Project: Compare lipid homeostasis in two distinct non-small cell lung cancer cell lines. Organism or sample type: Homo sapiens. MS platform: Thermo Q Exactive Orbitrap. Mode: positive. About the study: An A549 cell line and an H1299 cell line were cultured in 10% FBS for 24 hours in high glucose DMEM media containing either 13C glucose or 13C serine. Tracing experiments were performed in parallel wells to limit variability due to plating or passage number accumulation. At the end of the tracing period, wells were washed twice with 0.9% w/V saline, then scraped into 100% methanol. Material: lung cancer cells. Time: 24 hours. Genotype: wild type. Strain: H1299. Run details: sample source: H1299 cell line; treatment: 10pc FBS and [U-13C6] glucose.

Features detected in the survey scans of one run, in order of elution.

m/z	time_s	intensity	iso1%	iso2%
530.542	744	2.6e5	-	-
934.614	744	2.5e5	-	-
528.535	744	2.4e5	-	-
662.511	745	5.2e5	49	-
872.659	745	3.6e5	-	-
915.627	745	2.2e6	-	-
799.581	745	7.9e5	-	-
889.715	745	6.2e5	-	-
831.563	745	5.0e5	-	-
603.292	745	2.7e5	-	-
925.661	745	2.7e5	-	-
1792.182	745	2.6e5	-	-
895.591	746	1.9e6	-	-
913.621	746	1.7e6	-	-
798.578	746	7.0e5	-	-
1026.694	746	3.9e5	60	-
918.575	746	3.6e5	-	-
620.501	746	2.5e5	-	-
760.201	746	2.4e5	69	-
917.634	746	2.3e6	88	96
916.631	746	2.2e6	-	-
757.548	746	2.2e6	60	28
896.594	746	2.1e6	-	-
646.598	746	1.8e6	34	21
765.575	746	1.8e6	-	-
766.578	746	1.5e6	-	-
921.647	746	1.5e6	50	48
793.560	746	1.4e6	-	-
912.617	746	1.3e6	-	-
761.562	746	9.7e5	-	-
760.558	746	9.5e5	-	-
800.584	746	8.0e5	-	-
906.627	746	7.8e5	-	-
921.586	746	5.2e5	88	87
924.596	746	4.6e5	69	74
728.522	746	4.5e5	47	-
834.622	746	3.4e5	62	-
917.572	746	3.1e5	-	-
908.634	746	2.6e5	-	-
553.389	746	2.5e5	-	-
914.624	747	2.3e6	-	-
909.546	747	2.2e6	49	-
912.556	747	2.1e6	42	39
767.581	747	1.8e6	50	43
763.568	747	1.7e6	-	-
764.571	747	1.6e6	-	-
762.564	747	1.5e6	-	-
801.587	747	7.0e5	-	-
920.583	747	4.6e5	-	-
919.579	747	3.8e5	-	-
833.572	747	3.4e5	-	-
688.491	747	9.2e5	47	-
915.565	748	4.8e5	-	-
619.560	748	3.7e5	-	-
792.579	748	2.1e6	47	13
911.552	748	6.9e5	-	-
672.541	748	3.9e5	42	-
673.558	748	3.9e5	-	-
671.551	748	3.0e5	-	-
814.562	749	6.9e5	-	-
670.548	749	3.5e5	-	-
664.528	749	1.7e6	42	17
672.554	749	4.4e5	-	-
677.571	749	4.3e5	-	-
846.577	749	3.9e5	-	-
847.581	749	3.7e5	-	-
845.574	749	2.5e5	-	-
839.553	750	1.8e6	-	-
667.538	750	1.4e6	38	18
715.575	750	9.8e5	43	13
693.578	750	8.0e5	47	16
794.564	750	7.8e5	-	-
802.590	750	6.1e5	-	-
803.594	750	5.5e5	74	-
675.565	750	4.7e5	-	-
851.594	750	4.5e5	-	-
674.561	750	4.2e5	-	-
848.584	750	4.1e5	-	-
676.568	750	3.7e5	-	-
712.491	750	2.7e5	40	-
859.529	750	2.5e5	-	-
849.587	751	4.9e5	-	-
698.557	751	3.9e5	43	-
873.623	751	1.1e6	57	15
820.571	751	4.4e5	68	-
844.571	751	3.5e5	-	-
606.585	751	3.2e5	53	-
679.578	751	2.7e5	-	-
856.596	752	2.1e6	47	16
591.535	752	9.2e5	40	-
858.526	752	5.2e5	-	-
823.582	752	4.7e5	-	-
825.588	752	4.5e5	-	-
814.604	752	3.3e5	-	-
602.571	752	2.5e5	-	-
792.557	752	2.3e6	-	-
815.553	752	1.7e6	40	-
594.545	752	1.5e6	38	-
824.585	752	4.9e5	-	-
818.565	752	3.8e5	-	-
750.566	752	3.4e5	40	-
604.578	752	3.4e5	-	-
593.541	752	2.8e5	-	-
603.575	752	2.5e5	-	-
878.578	753	1.1e6	52	-
826.537	753	2.9e5	51	-
819.605	753	2.3e6	68	72
816.595	753	2.0e6	-	-
813.585	753	1.6e6	-	-
814.588	753	1.5e6	-	-
810.526	753	1.1e6	47	-
826.592	753	3.8e5	-	-
822.579	753	3.6e5	-	-
817.598	754	2.4e6	-	-
727.566	754	2.3e6	-	-
818.602	754	2.1e6	-	-
815.591	754	1.8e6	-	-
812.582	754	1.8e6	-	-
656.560	754	1.6e6	46	65
733.585	754	1.4e6	-	-
732.585	754	1.4e6	-	-
564.429	754	1.4e6	37	-
814.549	754	1.3e6	-	-
653.550	754	1.3e6	49	-
854.570	754	1.0e6	-	-
795.566	754	8.2e5	81	67
834.526	754	6.9e5	62	-
916.591	754	6.8e5	49	74
933.617	754	6.5e5	51	60
817.561	754	4.9e5	-	-
913.581	754	4.8e5	51	43
655.557	754	4.7e5	-	-
505.532	754	4.6e5	30	-
521.381	754	3.7e5	-	-
666.594	754	3.4e5	-	-
827.595	754	3.3e5	78	59
667.597	754	3.1e5	-	-
938.572	754	3.0e5	53	64
665.591	754	2.8e5	-	-
829.545	754	2.7e5	-	-
601.486	754	2.6e5	-	-
833.654	754	2.5e5	-	-
730.578	754	2.2e6	-	-
823.620	754	1.2e6	-	-
724.559	754	1.1e6	-	-
905.639	754	2.7e5	-	-
664.587	754	2.4e5	-	-
825.626	755	6.1e5	51	-
668.601	755	3.4e5	-	-
682.576	755	3.0e5	-	-
684.582	755	2.7e5	-	-
731.581	755	2.5e6	-	-
830.552	755	6.7e5	-	-
923.638	756	8.3e5	54	-
824.623	756	6.0e5	-	-
928.594	756	5.2e5	45	-
906.610	756	1.0e6	-	-
691.575	756	6.3e5	42	-
826.559	756	4.4e5	69	-
831.647	756	2.5e5	57	-
790.587	757	2.3e6	-	-
795.604	757	2.3e6	47	51
768.594	757	2.2e6	-	-
789.583	757	2.1e6	-	-
745.551	757	2.0e6	46	-
782.560	757	2.0e6	-	-
788.580	757	1.8e6	-	-
786.574	757	1.4e6	-	-
722.563	757	1.3e6	-	-
787.577	757	1.2e6	-	-
762.507	757	1.2e6	37	-
779.554	757	9.9e5	-	-
930.614	757	8.9e5	58	-
803.557	757	7.9e5	-	-
765.517	757	5.3e5	-	-
802.535	757	5.2e5	48	-
766.521	757	4.7e5	37	-
827.633	757	3.7e5	-	-
829.640	757	2.7e5	-	-
766.587	757	2.4e6	-	-
764.580	757	1.9e6	-	-
765.584	757	1.9e6	-	-
763.577	757	1.2e6	-	-
773.610	757	9.1e5	30	24
772.540	757	3.1e5	68	82
775.550	757	2.4e5	-	-
688.528	758	4.3e5	49	-
798.525	758	4.1e5	46	-
802.605	758	2.6e5	-	-
790.561	758	7.7e5	-	-
595.559	758	7.0e5	-	-
637.498	758	3.4e5	-	-
617.550	758	3.2e5	-	-
638.502	758	3.0e5	-	-
768.579	759	1.7e6	37	-
690.543	759	9.0e5	-	-
881.578	759	6.2e5	52	-
639.585	759	5.7e5	-	-
752.553	759	4.2e5	71	-
680.514	759	3.9e5	-	-
902.623	759	3.8e5	-	-
914.571	759	3.0e5	-	-
540.503	759	2.9e5	-	-
640.508	759	2.7e5	-	-
639.506	759	2.6e5	-	-
631.557	760	1.6e6	-	-
889.580	760	1.3e6	-	-
748.539	760	1.1e6	59	64
734.587	760	1.1e6	-	-
864.640	760	9.8e5	40	-
644.601	760	9.7e5	57	63
642.594	760	8.9e5	-	-
636.496	760	8.1e5	-	-
641.591	760	7.8e5	-	-
739.602	760	7.6e5	-	-
741.515	760	7.2e5	-	-
907.612	760	7.0e5	-	-
742.518	760	6.3e5	43	77
747.536	760	6.1e5	-	-
638.581	760	4.8e5	-	-
1426.137	760	3.7e5	105	80
904.634	760	3.6e5	-	-
900.619	760	3.1e5	87	-
745.624	760	3.0e5	60	72
743.616	760	2.7e5	-	-
735.589	760	1.5e6	57	77
1414.169	760	1.0e6	65	83
841.568	760	8.6e5	85	-
746.533	760	7.3e5	-	-
909.617	760	6.8e5	61	56
1412.163	760	5.1e5	113	-
637.577	760	5.1e5	-	-
1426.209	760	3.6e5	84	59
741.609	760	3.0e5	-	-
641.513	760	2.7e5	-	-
634.567	761	1.4e6	54	26
878.569	761	1.1e6	61	21
892.590	761	1.0e6	63	55
731.668	761	7.1e5	41	32
643.597	761	6.8e5	-	-
691.547	761	4.7e5	-	-
741.530	761	4.1e5	55	65
911.562	761	3.7e5	-	-
693.553	761	3.6e5	-	-
833.598	761	2.6e5	-	-
582.544	762	1.5e6	41	-
590.571	762	1.1e6	-	-
596.591	762	8.8e5	59	-
714.506	762	8.3e5	44	-
591.574	762	8.0e5	-	-
598.598	762	7.0e5	-	-
588.564	762	6.1e5	-	-
592.578	762	1.5e6	48	-
603.615	762	6.0e5	-	-
599.602	762	5.3e5	-	-
661.527	762	4.8e5	64	-
601.608	762	4.1e5	-	-
586.558	762	3.7e5	-	-
852.607	762	3.7e5	86	-
908.614	762	3.3e5	-	-
831.590	763	2.0e6	56	-
579.534	763	1.9e6	52	23
594.585	763	1.4e6	60	-
835.621	763	1.3e6	51	13
864.575	763	1.1e6	-	-
584.551	763	7.1e5	59	-
604.618	763	6.6e5	-	-
600.605	763	6.5e5	-	-
602.611	763	6.2e5	-	-
850.599	763	5.0e5	-	-
606.625	763	4.8e5	-	-
854.612	763	4.2e5	-	-
607.628	763	3.4e5	-	-
608.632	763	3.2e5	-	-
717.515	763	3.0e5	-	-
502.510	763	2.7e5	-	-
857.624	763	2.6e5	83	-
738.542	763	2.4e5	-	-
520.508	763	2.0e6	40	14
776.580	763	8.4e5	-	-
738.608	763	5.2e5	-	-
687.578	763	4.7e5	-	-
587.561	763	3.4e5	-	-
694.602	764	1.6e6	-	-
695.606	764	1.2e6	-	-
692.595	764	1.1e6	66	-
589.568	764	5.7e5	-	-
532.549	764	5.0e5	-	-
605.621	764	4.3e5	-	-
732.678	764	3.5e5	-	-
550.559	764	2.6e5	-	-
534.556	764	2.5e5	-	-
847.590	764	2.4e5	-	-
748.567	764	2.2e6	-	-
538.519	764	1.5e6	29	-
753.584	764	1.1e6	-	-
752.580	764	9.9e5	-	-
528.535	764	5.4e5	50	-
740.613	764	4.0e5	-	-
1210.813	764	3.9e5	75	-
548.553	764	3.0e5	-	-
531.546	764	3.0e5	-	-
526.529	764	2.9e5	-	-
546.546	764	2.6e5	-	-
762.543	764	2.5e5	-	-
846.625	764	2.4e5	-	-
700.622	765	1.9e6	54	62
755.590	765	1.6e6	73	94
754.587	765	1.4e6	-	-
759.603	765	1.1e6	58	55
653.550	765	6.4e5	-	-
708.648	765	6.0e5	56	78
530.542	765	4.9e5	-	-
695.629	765	4.2e5	-	-
876.551	765	2.5e5	-	-
847.629	765	2.5e5	-	-
998.289	765	1.4e6	85	80
821.613	765	1.4e6	-	-
820.610	765	1.1e6	-	-
825.626	765	5.3e5	55	-
644.560	765	4.1e5	-	-
876.640	765	3.6e5	57	-
641.550	765	3.5e5	56	-
657.563	765	2.6e5	64	-
816.596	766	9.8e5	-	-
826.599	766	5.6e5	-	-
1430.130	766	4.5e5	-	-
829.640	766	2.4e5	-	-
749.570	766	1.0e6	63	-
742.565	766	8.5e5	-	-
722.644	766	7.8e5	-	-
750.593	766	6.4e5	-	-
1446.183	766	4.1e5	93	67
829.609	766	4.0e5	67	60
799.617	766	3.9e5	-	-
735.635	767	2.3e6	29	-
788.580	767	2.2e6	-	-
728.520	767	2.0e6	52	-
817.569	767	2.0e6	-	-
738.553	767	1.3e6	-	-
740.559	767	1.1e6	-	-
741.561	767	1.0e6	-	-
737.549	767	9.8e5	-	-
743.568	767	9.5e5	47	-
802.536	767	7.2e5	51	-
747.583	767	7.1e5	-	-
735.542	767	6.4e5	-	-
825.596	767	6.0e5	-	-
734.537	767	5.6e5	-	-
824.593	767	5.6e5	-	-
802.559	767	5.5e5	-	-
732.531	767	4.7e5	-	-
828.606	767	4.4e5	-	-
683.583	767	4.3e5	-	-
1420.097	767	3.1e5	120	110
739.556	767	1.2e6	-	-
736.546	767	1.1e6	-	-
812.522	767	1.0e6	45	-
749.590	767	8.3e5	-	-
745.576	767	6.3e5	-	-
1431.133	767	6.1e5	90	105
637.551	767	6.1e5	40	-
748.586	767	6.0e5	-	-
751.596	767	5.5e5	73	82
815.531	767	2.9e5	-	-
746.580	768	5.3e5	-	-
827.602	768	4.5e5	-	-
720.496	768	4.2e5	-	-
755.610	768	2.4e5	-	-
630.634	769	8.4e5	-	-
676.527	769	6.6e5	-	-
641.591	769	6.3e5	-	-
646.607	769	3.5e5	-	-
766.521	769	3.0e5	-	-
911.561	769	2.7e5	-	-
962.544	769	2.5e5	-	-
624.614	769	2.2e6	43	-
880.630	769	1.2e6	84	75
771.564	769	1.1e6	49	-
640.587	769	8.1e5	-	-
632.641	769	7.4e5	-	-
629.630	769	6.3e5	-	-
873.606	769	6.2e5	-	-
884.643	769	5.1e5	47	-
961.540	769	4.3e5	95	-
1265.846	769	4.1e5	98	-
639.583	769	4.1e5	-	-
852.551	769	3.4e5	-	-
904.619	769	3.3e5	-	-
636.573	769	3.2e5	-	-
749.544	769	2.9e5	-	-
645.604	769	2.8e5	-	-
672.285	769	2.7e5	-	-
612.573	770	2.4e6	-	-
613.577	770	2.1e6	-	-
885.617	770	1.8e6	55	54
876.617	770	1.2e6	85	107
626.620	770	1.2e6	-	-
882.607	770	1.2e6	67	43
657.235	770	1.1e6	38	-
